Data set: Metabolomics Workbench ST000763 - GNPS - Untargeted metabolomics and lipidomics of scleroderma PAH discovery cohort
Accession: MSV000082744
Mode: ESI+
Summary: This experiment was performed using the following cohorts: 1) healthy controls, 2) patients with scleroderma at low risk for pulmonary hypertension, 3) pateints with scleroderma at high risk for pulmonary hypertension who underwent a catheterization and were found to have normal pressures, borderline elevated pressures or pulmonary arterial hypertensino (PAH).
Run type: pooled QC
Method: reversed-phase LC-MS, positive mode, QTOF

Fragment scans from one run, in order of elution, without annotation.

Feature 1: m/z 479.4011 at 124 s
mz <- c(59.0631, 84.0826, 100.1175, 101.1150, 102.1258, 102.1305, 336.1402, 396.2180, 419.1870, 419.2578, 421.2933, 434.1672, 435.1677, 443.3943, 479.4036)
intensity <- c(118, 11, 8, 25, 8, 19, 30, 33, 25, 17, 26, 17, 35, 17, 999)

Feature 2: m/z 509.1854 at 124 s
mz <- c(86.0984, 88.1141, 104.1077, 105.1119, 141.0683, 147.1193, 159.0800, 184.0734, 185.0837, 223.0532, 241.0640, 271.2100, 321.0250, 335.1780, 336.1880, 379.0974, 380.0972, 397.0648, 435.1567, 436.1646, 453.1256, 491.2252, 491.4336, 492.2208, 509.1842)
intensity <- c(14, 18, 72, 13, 13, 12, 20, 28, 14, 98, 19, 18, 26, 29, 13, 66, 33, 87, 24, 76, 282, 17, 13, 147, 999)

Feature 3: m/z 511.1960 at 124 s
mz <- c(104.1080, 105.1112, 125.0001, 184.0732, 185.0761, 328.2965, 455.1359, 493.3480, 511.1991)
intensity <- c(159, 42, 52, 910, 229, 47, 520, 441, 999)

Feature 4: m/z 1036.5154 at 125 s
mz <- c(397.1994, 531.2750, 548.3016, 1036.5099)
intensity <- c(68, 999, 435, 330)

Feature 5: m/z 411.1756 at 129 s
mz <- c(133.0649, 308.1553, 310.1700, 351.1957, 370.1956, 411.1808)
intensity <- c(408, 81, 999, 228, 55, 727)

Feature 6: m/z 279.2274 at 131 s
mz <- c(98.9762, 121.0295, 149.0230, 158.9961, 159.0335, 173.0519, 177.0473, 196.1141, 201.0452, 205.0857, 219.0578, 219.0896, 279.2248)
intensity <- c(815, 51, 999, 532, 525, 60, 48, 50, 685, 73, 218, 177, 477)

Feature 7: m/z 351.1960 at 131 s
mz <- c(89.0616, 90.0623, 133.0849, 134.0872, 151.0957, 152.1001, 166.0586, 197.1290, 308.1551, 310.1708, 333.2928, 333.9578, 334.3029)
intensity <- c(302, 81, 96, 62, 999, 575, 66, 61, 69, 790, 93, 43, 701)

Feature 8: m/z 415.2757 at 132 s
mz <- c(295.1941, 355.2150)
intensity <- c(999, 188)

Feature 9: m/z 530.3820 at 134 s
mz <- c(119.0852, 227.1037, 274.2737, 319.1680, 336.1920, 341.3036, 347.3202, 379.1810, 429.1504, 471.3051, 485.2179, 489.3251, 513.4023, 530.3773)
intensity <- c(12, 13, 54, 15, 14, 100, 21, 42, 18, 299, 48, 24, 18, 999)

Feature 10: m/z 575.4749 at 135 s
mz <- c(59.0629, 100.1102, 101.1239, 119.0805, 279.2395, 290.1480, 295.2397, 305.2472, 319.1938, 323.2733, 389.3367, 403.3565, 407.3248, 411.1767, 429.1765, 441.3788, 455.1466, 455.1598, 455.1821, 461.3637, 463.3450, 463.3784, 475.3909, 515.1912, 515.2285, 515.3333, 517.3820, 521.4459, 539.4374, 540.2927, 543.4023, 557.3798, 557.4590, 558.3054, 558.3344, 575.4731)
intensity <- c(19, 69, 35, 16, 31, 17, 19, 30, 49, 103, 44, 64, 35, 173, 51, 39, 16, 26, 42, 113, 21, 21, 16, 42, 17, 150, 22, 56, 68, 68, 51, 29, 274, 48, 70, 999)

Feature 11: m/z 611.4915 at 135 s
mz <- c(184.0724, 279.2312, 280.2376, 295.1949, 315.2505, 355.2164, 404.3599, 524.3713, 551.4347, 558.4614, 576.4719, 593.4827, 594.4843)
intensity <- c(70, 70, 57, 796, 45, 41, 44, 240, 999, 172, 353, 46, 303)

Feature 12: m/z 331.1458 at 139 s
mz <- c(91.0543, 92.0610, 98.9845, 149.0233, 150.0241, 176.9894, 205.0999, 206.0895, 220.1254, 221.0995, 222.1444, 225.0677, 234.1409, 235.1473, 236.1208, 237.1591, 251.1396, 281.1100, 314.1479, 331.1462)
intensity <- c(50, 27, 110, 38, 48, 40, 100, 60, 644, 28, 44, 35, 45, 540, 46, 29, 90, 81, 120, 999)

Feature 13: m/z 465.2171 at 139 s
mz <- c(59.0662, 119.0863, 131.0863, 213.0530, 220.1236, 223.1476, 234.1451, 235.1477, 236.1232, 236.1579, 237.1644, 251.1412, 281.1076, 293.2980, 299.1147, 313.1411, 331.1461, 361.2042, 366.2072, 405.2278, 405.2635, 465.2238)
intensity <- c(60, 70, 42, 47, 360, 170, 44, 975, 41, 53, 211, 98, 93, 59, 46, 108, 999, 134, 51, 83, 84, 246)

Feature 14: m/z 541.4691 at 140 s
mz <- c(89.0599, 133.0855, 134.0897, 177.1114, 178.1148, 221.1371, 283.1767, 327.2013, 328.2053, 524.4252)
intensity <- c(182, 349, 82, 152, 63, 48, 46, 999, 975, 360)

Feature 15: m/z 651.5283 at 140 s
mz <- c(59.0629, 184.0732, 185.0759, 651.5273)
intensity <- c(84, 999, 212, 984)

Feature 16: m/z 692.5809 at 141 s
mz <- c(100.1131, 184.0729, 219.1776, 279.2349, 295.1172, 295.2240, 328.2296, 351.1824, 378.3319, 541.3156, 546.3617, 547.3581, 550.8461, 551.3275, 557.4556, 575.4515, 593.4756, 632.3387, 632.3679, 632.4292, 633.4298, 633.4498, 634.4367, 675.3925, 675.4854, 690.3936, 692.5798)
intensity <- c(106, 29, 6, 13, 21, 5, 6, 6, 8, 29, 6, 8, 7, 6, 13, 6, 47, 12, 6, 32, 10, 7, 19, 57, 13, 6, 999)

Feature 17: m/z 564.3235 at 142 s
mz <- c(100.1139, 104.1067, 220.1236, 223.1463, 225.0694, 235.1472, 237.1640, 282.1686, 313.1330, 331.1444, 422.7938, 423.2957, 465.2173, 505.2540, 511.4131, 529.4263, 547.4328, 547.4551, 564.3255)
intensity <- c(30, 16, 44, 51, 20, 277, 58, 23, 37, 360, 15, 29, 87, 52, 16, 61, 36, 20, 999)

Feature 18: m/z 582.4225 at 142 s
mz <- c(184.0731, 506.3613, 524.3720, 582.4264)
intensity <- c(101, 78, 999, 142)

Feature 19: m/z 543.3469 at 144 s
mz <- c(86.0978, 104.1073, 162.9467, 184.0739, 240.0983, 316.9493, 321.2367, 323.2252, 328.2041, 329.2086, 330.2086, 341.3034, 343.6564, 373.1968, 447.2176, 447.2883, 459.2177, 484.2659, 490.4305, 503.2373, 504.8002, 506.2924, 506.3608, 513.8083, 524.3722, 526.4473, 541.6104, 543.3442)
intensity <- c(6, 82, 14, 6, 11, 6, 6, 11, 6, 16, 10, 26, 5, 7, 13, 8, 31, 7, 5, 10, 6, 17, 101, 48, 5, 12, 11, 999)

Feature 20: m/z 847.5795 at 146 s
mz <- c(104.1074, 487.2832, 524.3724, 546.3522, 547.3586, 564.3300, 564.8358, 565.3346, 763.4699, 816.5146, 847.5740)
intensity <- c(20, 53, 15, 252, 27, 15, 21, 26, 15, 18, 999)

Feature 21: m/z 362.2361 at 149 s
mz <- c(105.0343, 321.2119, 327.2850)
intensity <- c(51, 999, 45)

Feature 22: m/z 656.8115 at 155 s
mz <- c(525.1839, 526.1843, 527.1904, 581.2448, 582.2469, 583.2513, 637.3083, 638.3127, 639.3141, 640.3173, 654.3341, 656.8099)
intensity <- c(63, 47, 92, 327, 100, 395, 938, 49, 999, 107, 146, 335)

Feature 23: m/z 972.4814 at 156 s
mz <- c(581.2435, 637.3058, 654.3337, 972.4842)
intensity <- c(163, 999, 359, 261)

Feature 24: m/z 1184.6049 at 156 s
mz <- c(397.2025, 531.2753, 548.3007, 637.3068, 1184.6021)
intensity <- c(56, 999, 118, 76, 420)

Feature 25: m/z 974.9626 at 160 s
mz <- c(581.2506, 637.3093, 638.3101, 639.3326, 640.2976, 654.3324, 659.2850, 966.4650, 974.9576)
intensity <- c(135, 886, 65, 54, 46, 243, 629, 69, 999)

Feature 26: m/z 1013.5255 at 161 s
mz <- c(377.2697, 581.2458, 637.3076, 654.3280, 659.2802, 659.3132, 683.3865, 736.4146, 893.2648, 953.3052, 953.4773, 953.5665, 1013.5273)
intensity <- c(56, 77, 839, 234, 122, 47, 45, 999, 87, 98, 81, 134, 784)

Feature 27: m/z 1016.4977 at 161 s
mz <- c(335.2256, 380.2005, 531.2695, 554.2509, 630.3544, 630.3881, 637.2833, 659.2884, 660.2851, 660.3056, 675.2623, 736.3977, 736.4352, 737.4034, 737.4292, 954.4102, 956.5848, 956.6329, 985.8477, 1016.4939)
intensity <- c(92, 131, 39, 198, 169, 126, 170, 934, 129, 173, 175, 562, 319, 243, 91, 207, 260, 173, 158, 999)

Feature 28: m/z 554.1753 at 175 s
mz <- c(207.0320, 223.0620, 266.9995, 281.0520, 297.0840, 341.0180, 355.0703, 371.1015, 519.1458, 537.1516, 554.1737)
intensity <- c(83, 244, 158, 193, 67, 42, 699, 999, 60, 104, 262)

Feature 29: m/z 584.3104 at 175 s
mz <- c(100.1110, 107.0505, 133.0661, 159.0801, 175.0124, 183.1220, 219.1789, 231.0783, 351.1922, 371.1015, 373.0957, 483.1956, 539.2159, 539.2601, 567.4399, 567.4598, 584.3132)
intensity <- c(53, 27, 27, 173, 39, 27, 36, 37, 61, 28, 53, 100, 23, 556, 26, 99, 999)

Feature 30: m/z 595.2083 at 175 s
mz <- c(59.0627, 100.1121, 164.9254, 184.0686, 189.1596, 209.1602, 263.2323, 279.2415, 280.2306, 281.2499, 389.3928, 391.3616, 392.3578, 460.3844, 464.3860, 514.4708, 524.4613, 535.3560, 541.4310, 541.4638, 542.4614, 559.4698, 560.4404, 560.4802, 577.4781, 578.4794, 595.2020)
intensity <- c(205, 15, 20, 35, 21, 30, 33, 64, 34, 17, 40, 41, 81, 44, 33, 46, 47, 24, 24, 60, 198, 263, 18, 367, 122, 319, 999)
